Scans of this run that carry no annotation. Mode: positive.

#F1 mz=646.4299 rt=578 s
162.0954 3% | 195.0967 3% | 207.1395 4% | 225.1112 8% | 234.1505 10% |
241.1111 4% | 253.1105 3% | 262.1447 6% | 263.1277 3% | 267.1193 2% |
280.1522 18% | 281.1553 7% | 291.1249 2% | 474.2791 10% | 532.2873 3% |
534.3021 9% | 535.3098 7% | 536.3041 2% | 586.4040 19% | 587.4040 3% |
644.4092 11% | 646.4302 100%

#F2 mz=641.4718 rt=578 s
121.1012 6% | 207.1339 14% | 232.1313 13% | 234.1492 64% | 235.1484 8% |
236.1598 5% | 244.1308 4% | 251.1461 6% | 252.1673 5% | 262.1451 38% |
263.1446 5% | 278.1380 11% | 280.1531 100% | 281.1556 35% | 282.1590 5% |
296.1515 9% | 322.1657 6% | 340.1764 5% | 348.2703 4% | 403.2646 4% |
477.3142 24% | 478.3237 9%

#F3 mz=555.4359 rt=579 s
99.0441 3% | 122.0293 4% | 150.1273 5% | 163.1159 8% | 181.1207 35% |
182.1236 4% | 182.2067 3% | 208.1324 17% | 209.1373 4% | 217.0801 6% |
234.1130 4% | 235.1138 4% | 236.1277 100% | 237.1306 9% | 252.1205 10% |
253.1328 4% | 254.1388 22% | 257.1062 5% | 267.1540 4% | 324.2364 3% |
381.2426 4% | 446.2476 8%

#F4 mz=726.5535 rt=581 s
146.9813 21% | 184.0726 49% | 203.1792 12% | 266.2819 9% | 279.2669 15% |
306.1697 13% | 324.1785 9% | 337.2742 22% | 339.2898 35% | 361.2734 84% |
362.2761 30% | 363.2841 13% | 364.2606 23% | 365.2598 6% | 542.4890 100% |
543.4941 38% | 544.4921 9% | 584.5097 7% | 666.4838 73% | 667.4861 35% |
668.4839 7% | 726.5587 18%

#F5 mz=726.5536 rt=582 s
146.9811 22% | 184.0734 52% | 203.1822 11% | 279.2689 11% | 280.2730 9% |
306.1682 11% | 324.1771 10% | 337.2715 29% | 339.2894 41% | 361.2728 100% |
362.2772 39% | 363.2822 10% | 364.2608 31% | 366.1930 9% | 390.2723 9% |
542.4901 91% | 543.4922 33% | 583.5081 10% | 666.4816 98% | 667.4858 52% |
668.4879 9% | 726.5578 25%

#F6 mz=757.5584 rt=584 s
184.0733 100% | 185.0788 5% | 337.2768 2% | 338.2808 2% | 339.2906 7% |
341.3014 1% | 361.2693 2% | 362.2790 2% | 363.2883 6% | 364.2911 1% |
392.2939 3% | 418.3068 1% | 460.2822 1% | 613.5515 12% | 614.5590 7% |
615.5648 5% | 616.5746 1% | 697.4799 4% | 725.5573 2% | 754.5739 3% |
755.5825 4% | 757.5538 10%

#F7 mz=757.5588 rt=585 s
184.0735 100% | 185.0748 4% | 337.2721 3% | 338.2772 2% | 339.2869 6% |
340.2943 3% | 362.2728 3% | 363.2874 9% | 364.2922 3% | 392.2898 4% |
416.2870 2% | 418.3030 2% | 419.3160 2% | 420.3250 2% | 613.5575 12% |
614.5590 9% | 615.5698 7% | 697.4763 3% | 725.5651 2% | 754.5702 3% |
755.5731 4% | 757.5531 10%

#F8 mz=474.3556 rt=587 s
127.0724 6% | 152.0843 4% | 169.0848 4% | 181.0811 6% | 183.0639 6% |
187.0976 4% | 197.0845 18% | 201.1336 7% | 203.1783 4% | 211.1182 6% |
211.1443 5% | 214.0849 5% | 228.1301 7% | 235.1657 5% | 250.1025 6% |
305.1277 10% | 309.2383 4% | 361.1944 10% | 362.2316 50% | 363.2360 14% |
471.3320 4% | 474.3539 100%

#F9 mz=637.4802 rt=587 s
223.1449 54% | 251.1387 64% | 269.1449 77% | 270.1537 27% | 289.1919 36% |
296.1452 41% | 311.1573 56% | 317.1849 69% | 335.1949 57% | 336.1971 32% |
353.2090 58% | 354.2102 28% | 363.2634 96% | 364.2700 32% | 381.2746 100% |
423.2837 76% | 441.2897 51% | 465.3305 27% | 477.3173 32% | 525.3547 40% |
553.4260 57% | 577.4482 34%

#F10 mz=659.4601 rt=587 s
184.0780 3% | 269.1541 5% | 306.1460 3% | 333.1416 5% | 334.1268 8% |
353.2061 9% | 357.2516 3% | 381.2843 4% | 417.2694 5% | 424.2997 3% |
463.2701 3% | 465.3311 10% | 515.3884 3% | 529.3364 3% | 547.3322 15% |
577.4496 4% | 578.4583 5% | 599.4293 17% | 600.4396 4% | 601.4558 3% |
657.4377 3% | 659.4598 100%

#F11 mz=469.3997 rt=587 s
79.0576 4% | 84.0833 5% | 121.1004 11% | 134.0918 6% | 136.1128 100% |
137.1041 6% | 150.0907 25% | 154.1251 4% | 155.1073 28% | 164.1054 20% |
165.0953 5% | 165.1127 7% | 166.1257 10% | 168.1021 17% | 182.1198 29% |
183.1236 5% | 192.1020 13% | 200.1292 23% | 210.1118 41% | 211.1124 4% |
228.1240 42% | 361.1987 4%

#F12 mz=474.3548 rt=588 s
137.0613 3% | 141.0527 3% | 141.0903 5% | 155.0702 2% | 173.0769 3% |
195.0657 3% | 196.0758 3% | 204.1052 3% | 248.0943 3% | 249.0705 34% |
250.1031 3% | 251.1046 3% | 305.1282 71% | 306.1378 9% | 361.1936 100% |
362.1970 32% | 362.2299 33% | 362.3484 3% | 363.2359 6% | 417.2606 9% |
418.2576 7% | 474.3552 73%

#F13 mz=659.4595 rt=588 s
184.0728 10% | 237.1084 6% | 262.2531 5% | 269.1460 11% | 353.2090 20% |
357.2500 8% | 397.2183 5% | 419.3495 8% | 419.3843 7% | 443.3210 7% |
465.3386 13% | 484.3302 6% | 487.3097 7% | 488.3197 6% | 546.3694 5% |
577.4512 12% | 577.4897 9% | 578.4547 10% | 599.4387 52% | 600.4303 12% |
601.4560 5% | 659.4593 100%

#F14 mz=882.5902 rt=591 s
123.1166 3% | 134.1252 4% | 139.0766 2% | 184.0723 100% | 185.0770 5% |
185.1235 2% | 311.2927 2% | 406.2680 2% | 451.3119 3% | 560.4261 2% |
603.5237 3% | 695.6246 2% | 697.5592 2% | 700.5378 2% | 798.5988 2% |
819.6155 3% | 839.5971 2% | 878.7172 3% | 879.7024 5% | 880.6527 3% |
880.7108 8% | 882.5850 56%

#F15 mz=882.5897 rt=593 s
97.0653 5% | 99.0887 5% | 139.1426 5% | 184.0734 100% | 195.0514 5% |
243.9776 4% | 298.1669 5% | 380.0434 4% | 387.2973 5% | 577.3103 5% |
603.5389 5% | 605.5425 5% | 703.5660 4% | 757.5104 6% | 808.5270 5% |
811.5795 4% | 820.6170 5% | 878.6859 8% | 879.6959 16% | 880.6616 4% |
880.7371 7% | 882.5852 53%

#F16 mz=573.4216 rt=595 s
96.0554 8% | 177.0882 87% | 193.1200 36% | 195.0676 12% | 197.0782 11% |
207.0987 26% | 209.1490 10% | 237.1110 14% | 239.0559 15% | 241.0677 51% |
247.1038 27% | 295.1900 22% | 331.2311 25% | 349.1757 10% | 402.4075 14% |
427.2931 9% | 455.3341 13% | 461.2996 26% | 462.2737 10% | 462.2999 9% |
465.2328 9% | 573.4175 100%

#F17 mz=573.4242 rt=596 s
169.0492 13% | 177.0877 100% | 178.0907 11% | 179.0336 11% | 193.0917 19% |
193.1189 20% | 195.0704 13% | 197.0773 10% | 239.0537 19% | 241.0717 39% |
247.1016 29% | 248.1095 12% | 267.1566 30% | 295.1109 10% | 297.1344 16% |
331.2293 27% | 337.2326 19% | 377.2387 14% | 402.4039 18% | 427.3020 18% |
461.2977 33% | 573.4232 62%

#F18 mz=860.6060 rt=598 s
119.0853 8% | 164.9941 8% | 184.0735 100% | 184.1319 9% | 185.0781 12% |
250.2535 8% | 262.2544 43% | 263.2511 14% | 264.2682 15% | 267.1402 8% |
280.2831 8% | 358.1734 8% | 500.4724 11% | 501.4757 8% | 516.3220 7% |
518.4885 58% | 519.4905 13% | 520.2645 7% | 791.5736 8% | 799.5124 10% |
842.5936 15% | 858.6203 17%

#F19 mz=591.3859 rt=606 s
86.0982 7% | 104.1088 33% | 139.0725 19% | 167.0559 7% | 167.0740 12% |
184.0746 14% | 193.0553 17% | 195.0670 14% | 211.0625 9% | 213.0744 100% |
214.0793 9% | 262.1170 8% | 269.1424 21% | 285.1335 9% | 311.1903 8% |
479.2605 13% | 480.2548 11% | 481.2740 37% | 533.3792 9% | 588.4355 8% |
588.5634 8% | 591.3854 65%

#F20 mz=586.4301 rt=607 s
167.0744 7% | 168.0785 5% | 169.0885 11% | 179.0678 6% | 181.0497 7% |
183.0576 5% | 185.0821 11% | 193.0471 33% | 195.0648 10% | 209.0820 6% |
211.0615 16% | 213.0760 100% | 214.0756 16% | 253.0645 6% | 269.1400 10% |
281.1429 12% | 282.2802 5% | 283.2839 6% | 285.1316 15% | 300.3102 6% |
310.1412 8% | 586.4382 12%

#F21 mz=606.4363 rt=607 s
189.1249 3% | 192.0631 5% | 217.1217 4% | 219.1349 3% | 234.1477 3% |
235.1300 4% | 258.1474 6% | 263.1273 3% | 276.1603 27% | 277.1621 5% |
280.1558 4% | 304.1537 25% | 305.1597 5% | 322.1648 100% | 323.1691 15% |
324.1677 7% | 388.2793 5% | 434.2903 23% | 435.2936 4% | 546.4166 8% |
547.4208 5% | 606.4324 9%

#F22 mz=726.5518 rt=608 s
146.9843 7% | 184.0722 100% | 203.1831 6% | 266.2786 6% | 279.2644 7% |
337.2735 40% | 338.2761 6% | 339.2886 65% | 360.2573 7% | 361.2711 37% |
362.2713 18% | 363.2874 7% | 364.2634 11% | 365.2607 6% | 392.2946 10% |
542.4893 40% | 543.5001 17% | 587.5391 8% | 589.5522 11% | 666.4833 38% |
667.4852 14% | 726.5590 16%

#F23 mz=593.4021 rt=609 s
104.1070 5% | 125.0057 4% | 184.0760 8% | 185.0820 5% | 193.0489 3% |
195.0756 3% | 213.0746 21% | 214.0786 5% | 258.1257 3% | 291.2318 2% |
305.1707 2% | 367.1317 4% | 405.1860 2% | 479.2560 5% | 480.2645 4% |
481.2768 14% | 482.2760 5% | 483.2850 4% | 533.3704 7% | 534.3940 3% |
591.3915 19% | 593.4023 100%

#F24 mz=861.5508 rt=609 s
146.9785 13% | 163.1131 12% | 184.0734 62% | 267.1235 14% | 306.1430 11% |
378.1996 10% | 415.1757 95% | 416.1747 33% | 471.2358 75% | 471.3063 11% |
472.2413 32% | 527.3007 94% | 528.3027 15% | 563.2277 32% | 581.2807 12% |
619.2975 15% | 637.3059 25% | 675.3522 16% | 676.5486 11% | 800.5405 21% |
804.5350 11% | 861.5508 100%

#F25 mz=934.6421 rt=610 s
219.1739 21% | 415.1729 55% | 471.2386 81% | 472.2335 12% | 527.3002 60% |
528.3061 23% | 529.3099 17% | 563.2363 24% | 581.2415 100% | 583.2437 12% |
583.3674 21% | 619.2920 17% | 637.3039 54% | 638.3065 27% | 639.4230 20% |
640.4285 16% | 675.3480 11% | 693.3619 73% | 694.3621 17% | 731.4153 24% |
732.4164 18% | 749.4382 29%

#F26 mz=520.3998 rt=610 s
121.1012 5% | 149.0953 21% | 153.1111 4% | 162.1252 5% | 163.1147 4% |
164.9671 5% | 184.0738 15% | 190.1274 11% | 191.1085 24% | 204.1374 4% |
209.1174 8% | 232.1371 9% | 250.1441 100% | 251.1497 14% | 260.1324 5% |
278.1363 36% | 279.1408 5% | 296.1499 22% | 297.1564 7% | 309.3000 5% |
408.2705 35% | 520.3992 47%

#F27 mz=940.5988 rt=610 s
189.1194 19% | 340.3055 23% | 386.2017 19% | 460.2533 24% | 521.2955 25% |
527.3043 16% | 528.2993 25% | 582.2511 19% | 585.3730 33% | 602.5765 35% |
603.5886 31% | 640.2877 21% | 692.4548 29% | 697.5294 17% | 782.5623 16% |
806.5389 22% | 860.6143 16% | 926.6843 19% | 937.6260 29% | 937.6683 21% |
937.7231 17% | 940.6030 100%

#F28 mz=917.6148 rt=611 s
86.0971 23% | 139.1070 27% | 146.9804 23% | 184.0742 73% | 259.1699 19% |
415.1642 47% | 471.2390 22% | 471.2801 20% | 497.7986 33% | 527.2972 100% |
563.2681 21% | 581.2393 30% | 583.3813 27% | 637.4032 20% | 675.4734 23% |
675.5160 23% | 693.3587 30% | 731.4004 44% | 749.4244 27% | 782.5490 32% |
788.4680 19% | 915.6424 20%

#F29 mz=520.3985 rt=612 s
149.0960 18% | 181.1312 3% | 184.0798 6% | 188.1081 4% | 190.1249 7% |
191.1079 25% | 204.1395 3% | 209.1204 5% | 210.1193 3% | 232.1323 21% |
237.1159 4% | 250.1434 100% | 251.1453 13% | 252.1564 5% | 260.1270 3% |
278.1388 23% | 279.1378 5% | 296.1501 24% | 362.2583 4% | 408.2741 19% |
409.2822 3% | 520.4014 44%

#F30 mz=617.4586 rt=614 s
177.0877 100% | 177.1166 4% | 178.0971 5% | 184.0729 10% | 193.1190 11% |
205.0991 4% | 207.1178 5% | 221.1089 5% | 249.1495 4% | 265.1748 20% |
281.1680 16% | 309.2027 14% | 309.2340 4% | 337.2350 8% | 345.2273 5% |
373.2273 5% | 441.3118 7% | 469.3349 4% | 503.3437 4% | 555.3849 5% |
615.4684 8% | 617.4556 5%

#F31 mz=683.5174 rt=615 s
100.0462 6% | 184.0709 5% | 216.1415 6% | 234.1480 10% | 239.0851 6% |
244.1297 13% | 246.1061 7% | 251.0998 7% | 262.1400 9% | 280.1541 6% |
288.1207 15% | 290.1360 18% | 291.1456 7% | 306.1318 14% | 307.1341 6% |
308.1488 100% | 309.1520 18% | 310.1465 5% | 325.1426 6% | 364.2153 11% |
382.2219 6% | 574.3579 6%

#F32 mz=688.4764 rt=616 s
184.0729 42% | 221.0810 4% | 235.0985 4% | 251.0894 11% | 252.0975 4% |
262.1420 4% | 269.1047 3% | 271.1258 4% | 306.1313 4% | 308.1515 16% |
309.1567 9% | 309.1862 4% | 310.1589 4% | 377.2217 4% | 516.3344 15% |
575.3492 3% | 576.3509 7% | 610.4619 7% | 628.4583 16% | 629.4590 7% |
686.4638 17% | 688.4734 100%

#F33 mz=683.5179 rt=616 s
151.0413 6% | 157.1186 3% | 171.0637 3% | 218.1620 4% | 233.1693 3% |
234.1505 4% | 240.1075 4% | 244.1345 10% | 245.1307 5% | 246.1515 4% |
247.0591 3% | 251.0940 14% | 260.1258 5% | 262.1432 9% | 280.1518 8% |
288.1239 7% | 290.1365 16% | 308.1475 100% | 309.1498 21% | 351.2474 4% |
364.2120 12% | 574.3439 5%

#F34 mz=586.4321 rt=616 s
138.0562 9% | 151.0795 12% | 169.0959 8% | 177.0883 100% | 178.0896 13% |
184.0732 8% | 193.0484 32% | 193.1201 19% | 194.1187 9% | 211.0587 68% |
212.0663 16% | 213.0749 20% | 267.1178 14% | 281.1738 12% | 282.2846 11% |
309.1999 27% | 337.2492 11% | 338.2267 11% | 353.2624 11% | 369.3550 11% |
441.3212 9% | 469.3411 9%

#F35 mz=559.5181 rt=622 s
159.1047 9% | 276.1247 19% | 285.2507 7% | 304.1949 6% | 309.1596 6% |
336.1355 19% | 342.2385 6% | 359.0630 6% | 375.2392 9% | 403.2823 11% |
559.5167 100%

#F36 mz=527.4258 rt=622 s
172.1384 6% | 283.2562 8% | 525.4245 10% | 525.4835 6% | 527.4272 100%

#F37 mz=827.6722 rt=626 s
123.1232 2% | 146.9828 2% | 153.0878 2% | 184.0740 100% | 185.0776 10% |
339.2876 2% | 340.3112 2% | 354.1429 2% | 625.5375 3% | 626.5173 2% |
644.4918 2% | 647.4982 13% | 648.5054 4% | 763.5734 2% | 765.5682 3% |
771.4889 14% | 772.5057 5% | 772.6302 2% | 824.5724 2% | 824.6552 4% |
825.5578 2% | 827.6653 3%

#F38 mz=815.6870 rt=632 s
125.0077 1% | 146.9727 1% | 184.0728 100% | 185.0762 10% | 186.0745 2% |
337.2749 2% | 350.2657 1% | 433.2861 1% | 671.6271 2% | 672.6328 1% |
755.4715 1% | 757.5172 2% | 758.5489 1% | 811.4487 1% | 811.5936 11% |
811.6837 2% | 812.6050 10% | 812.6884 2% | 813.5483 3% | 813.6119 7% |
813.6797 17% | 815.6784 6%

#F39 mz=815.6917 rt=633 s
117.0895 1% | 184.0740 100% | 185.0759 12% | 186.0803 6% | 215.1745 1% |
233.1677 1% | 464.3462 1% | 545.3735 1% | 744.6333 1% | 755.5085 2% |
760.5969 1% | 794.5995 1% | 811.6122 9% | 812.5157 2% | 812.6081 14% |
813.5404 3% | 813.6166 6% | 813.6824 13% | 815.6951 4%

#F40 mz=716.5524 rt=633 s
124.9989 3% | 184.0737 100% | 185.0744 4% | 233.1769 2% | 256.2652 3% |
264.2675 7% | 265.2476 1% | 265.2766 1% | 282.2798 10% | 283.2784 1% |
298.2675 1% | 300.2907 14% | 318.3016 9% | 520.5094 2% | 521.4901 2% |
538.5187 39% | 539.5204 10% | 542.4857 1% | 556.5311 9% | 557.5279 4% |
577.5120 1% | 669.4542 1%

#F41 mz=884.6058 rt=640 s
184.0711 12% | 388.2201 1% | 431.2018 1% | 433.2626 2% | 521.3177 2% |
522.3052 1% | 523.3297 1% | 550.4050 1% | 631.4954 2% | 808.7022 1% |
820.6626 1% | 853.5358 1% | 880.7044 1% | 881.7772 2% | 884.6073 100%

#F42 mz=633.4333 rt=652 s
83.0888 12% | 179.0681 6% | 223.0585 15% | 239.0539 7% | 241.0819 7% |
248.2054 7% | 252.1353 7% | 268.3090 6% | 335.1036 7% | 336.1398 6% |
368.3868 7% | 409.1754 5% | 522.3182 9% | 523.3107 13% | 524.3231 7% |
525.3234 7% | 577.3787 7% | 616.6394 8% | 631.3439 6% | 633.4329 100%

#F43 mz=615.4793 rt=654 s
137.0995 1% | 177.0883 100% | 178.0903 8% | 193.1198 37% | 194.1165 2% |
209.1551 2% | 231.0621 1% | 237.1432 4% | 249.1494 2% | 309.2018 11% |
310.2017 2% | 327.2137 2% | 337.2344 18% | 338.2347 3% | 370.3545 1% |
381.2577 2% | 469.3492 14% | 470.3566 3% | 497.3715 2% | 498.3803 3% |
557.4278 1% | 612.4028 2%

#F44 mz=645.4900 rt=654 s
177.0882 100% | 177.1172 4% | 178.0884 16% | 193.1208 19% | 194.1170 4% |
221.1166 4% | 252.2626 7% | 262.2536 4% | 264.2670 13% | 265.1774 19% |
282.2772 8% | 304.1585 5% | 309.2024 29% | 310.2073 4% | 337.2343 27% |
338.2325 9% | 398.2897 4% | 406.2236 8% | 469.3544 10% | 470.3538 5% |
471.3532 4% | 643.5080 4%

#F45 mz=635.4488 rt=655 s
101.0663 11% | 133.0837 4% | 152.0736 5% | 171.0627 7% | 214.0818 7% |
241.0658 6% | 254.2444 6% | 268.3015 35% | 269.3120 5% | 297.1256 5% |
333.2760 7% | 339.2940 6% | 409.1886 5% | 421.2457 5% | 422.2875 6% |
465.2759 4% | 523.3301 26% | 524.3408 8% | 580.3912 5% | 618.6490 5% |
633.4412 25% | 635.4473 100%

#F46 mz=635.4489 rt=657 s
197.0746 6% | 221.1565 6% | 222.1512 6% | 268.3001 19% | 269.2928 7% |
286.3155 7% | 298.1404 6% | 339.3028 5% | 357.1946 5% | 369.3915 6% |
521.3032 18% | 523.3181 31% | 601.5206 6% | 633.4388 42% | 635.4477 100%

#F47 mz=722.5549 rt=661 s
86.0958 1% | 104.1070 1% | 184.0733 87% | 185.0782 6% | 200.0966 1% |
228.0886 1% | 246.1478 1% | 290.1381 2% | 336.1483 1% | 339.2841 1% |
361.2720 2% | 362.2719 1% | 392.2167 1% | 452.3470 1% | 540.4779 2% |
542.4900 1% | 664.4675 1% | 666.4847 2% | 720.5887 5% | 722.5549 100%

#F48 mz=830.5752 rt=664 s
146.9839 7% | 184.0725 100% | 185.0711 7% | 334.1752 9% | 507.2706 5% |
573.4546 4% | 647.5041 7% | 648.4826 5% | 649.5104 7% | 651.5566 6% |
651.5984 5% | 751.5391 4% | 770.5480 6% | 771.4827 7% | 771.5727 5% |
772.5066 5% | 773.5007 8% | 774.5645 6% | 827.6732 7% | 828.5938 5% |
828.6906 9% | 830.5786 86%

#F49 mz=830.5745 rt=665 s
137.0991 4% | 184.0731 100% | 185.0794 8% | 326.1939 4% | 334.1646 4% |
352.1677 4% | 361.2709 5% | 370.1605 3% | 489.2260 3% | 490.2917 4% |
647.4973 8% | 649.5218 4% | 768.5449 6% | 769.5892 4% | 771.4943 4% |
773.4891 6% | 775.5756 5% | 826.5402 3% | 827.6624 4% | 828.5526 5% |
828.6891 5% | 830.5728 61%

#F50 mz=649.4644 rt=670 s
149.0984 4% | 167.0715 3% | 185.0807 3% | 213.0725 23% | 214.0742 3% |
230.0745 4% | 262.2535 5% | 264.2719 7% | 268.1358 3% | 281.2620 4% |
282.2776 5% | 296.2173 3% | 304.1527 7% | 319.1933 4% | 379.2296 3% |
535.3262 8% | 537.3379 21% | 538.3477 5% | 589.4324 4% | 628.6046 3% |
647.4492 28% | 649.4628 100%

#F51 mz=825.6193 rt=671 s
81.0720 6% | 124.9999 3% | 183.1317 4% | 184.0728 100% | 185.0787 7% |
260.1660 4% | 295.1163 4% | 306.1686 7% | 332.1560 4% | 334.1655 21% |
335.1990 4% | 352.1714 15% | 353.1791 9% | 465.3062 5% | 574.4988 3% |
756.5645 15% | 757.5670 9% | 767.4950 3% | 822.5402 4% | 822.6188 4% |
822.6442 5% | 823.6334 5%

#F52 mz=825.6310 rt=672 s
120.9686 3% | 123.0821 3% | 125.0047 3% | 184.0725 100% | 185.0797 6% |
289.1638 3% | 316.1515 8% | 317.1664 4% | 334.1612 9% | 335.1747 4% |
352.1747 26% | 353.1725 4% | 573.4975 4% | 618.5891 3% | 756.5500 15% |
757.5682 4% | 758.5531 4% | 764.5747 3% | 767.5120 3% | 771.4975 3% |
821.6259 3% | 825.6303 3%

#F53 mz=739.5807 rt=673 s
104.1056 2% | 125.0026 5% | 184.0736 100% | 185.0782 18% | 186.0763 7% |
187.0807 3% | 260.1339 2% | 288.1211 3% | 289.1187 2% | 290.1360 4% |
308.1494 13% | 439.2901 2% | 537.5203 4% | 582.4454 2% | 601.5149 2% |
681.4821 5% | 683.4967 8% | 684.5014 3% | 735.5674 5% | 736.5015 3% |
736.5767 5% | 737.5649 2%

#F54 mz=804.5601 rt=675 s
146.9827 55% | 164.0123 5% | 164.9950 4% | 184.0732 100% | 265.2441 4% |
388.2937 5% | 601.5193 18% | 602.5108 4% | 603.5421 8% | 620.4816 4% |
622.4937 4% | 623.5038 37% | 624.5060 21% | 625.5190 13% | 709.5035 6% |
745.4941 6% | 747.4924 61% | 748.4997 25% | 749.5181 24% | 756.5448 6% |
802.5497 8% | 802.6669 8%

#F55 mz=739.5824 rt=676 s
86.0950 3% | 146.9807 3% | 184.0731 100% | 184.1026 3% | 185.0759 18% |
186.0779 7% | 244.1306 2% | 262.1430 3% | 280.1542 3% | 290.1376 4% |
306.1369 3% | 308.1490 30% | 309.1533 6% | 326.1574 3% | 537.5225 2% |
581.4375 2% | 681.4722 3% | 683.4942 5% | 684.5034 3% | 736.5643 5% |
737.4733 49% | 737.5757 3%

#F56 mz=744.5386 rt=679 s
124.9986 1% | 146.9822 1% | 155.1785 1% | 184.0731 100% | 185.0771 6% |
262.1429 1% | 271.1143 1% | 308.1491 4% | 309.1520 2% | 537.5216 1% |
538.5210 1% | 605.5488 5% | 606.5505 2% | 632.4191 2% | 683.4974 5% |
684.5090 5% | 685.5109 2% | 742.5287 2% | 742.5741 2% | 744.5369 24%

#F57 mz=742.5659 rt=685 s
146.9821 5% | 184.0736 100% | 185.0776 6% | 251.0904 4% | 262.1447 2% |
290.1388 2% | 308.1494 22% | 309.1482 3% | 309.1688 3% | 326.1581 3% |
373.2027 2% | 538.5196 2% | 603.5401 5% | 605.5496 4% | 681.4902 3% |
682.4766 2% | 683.4916 9% | 684.5100 8% | 685.5121 3% | 739.5541 2% |
740.5540 3% | 742.5714 7%

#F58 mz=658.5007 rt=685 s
101.0581 4% | 111.1144 4% | 164.1095 3% | 181.0872 4% | 191.1380 3% |
207.0641 3% | 225.0747 11% | 297.2012 4% | 363.2988 4% | 414.2188 5% |
416.2386 4% | 432.2358 11% | 434.2481 4% | 437.2153 5% | 544.3606 14% |
545.3510 3% | 546.0737 4% | 546.3818 10% | 654.3004 3% | 656.4867 40% |
656.6371 7% | 658.4980 100%

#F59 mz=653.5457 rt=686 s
190.1197 9% | 192.1386 27% | 193.0816 8% | 202.1077 6% | 211.0667 6% |
216.1093 7% | 218.1144 8% | 220.0990 24% | 221.1035 8% | 227.1349 7% |
236.1310 18% | 246.1169 5% | 254.1412 5% | 262.1048 35% | 263.1076 12% |
264.1232 100% | 265.1253 24% | 280.1156 8% | 282.1358 36% | 283.1365 6% |
370.2458 5% | 544.3630 26%

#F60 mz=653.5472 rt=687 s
130.0532 6% | 161.0822 5% | 163.1140 7% | 168.1018 9% | 190.1226 26% |
191.1068 6% | 192.1392 16% | 193.0800 9% | 208.0735 6% | 209.1187 6% |
218.1307 7% | 220.1008 12% | 236.1291 27% | 262.1100 34% | 263.9236 5% |
264.1224 100% | 265.1277 17% | 280.1210 5% | 282.1311 9% | 432.2360 12% |
544.3644 29% | 651.5206 5%

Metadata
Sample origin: Homo sapiens
Mass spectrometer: maXis
Preparation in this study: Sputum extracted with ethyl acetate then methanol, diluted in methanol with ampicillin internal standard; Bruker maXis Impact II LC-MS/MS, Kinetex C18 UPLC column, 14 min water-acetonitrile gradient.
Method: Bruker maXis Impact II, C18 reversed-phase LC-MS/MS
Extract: ethyl acetate and methanol
Clinical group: cystic fibrosis
Material: sputum
Dataset: Longitudinal CF Sputum Samples
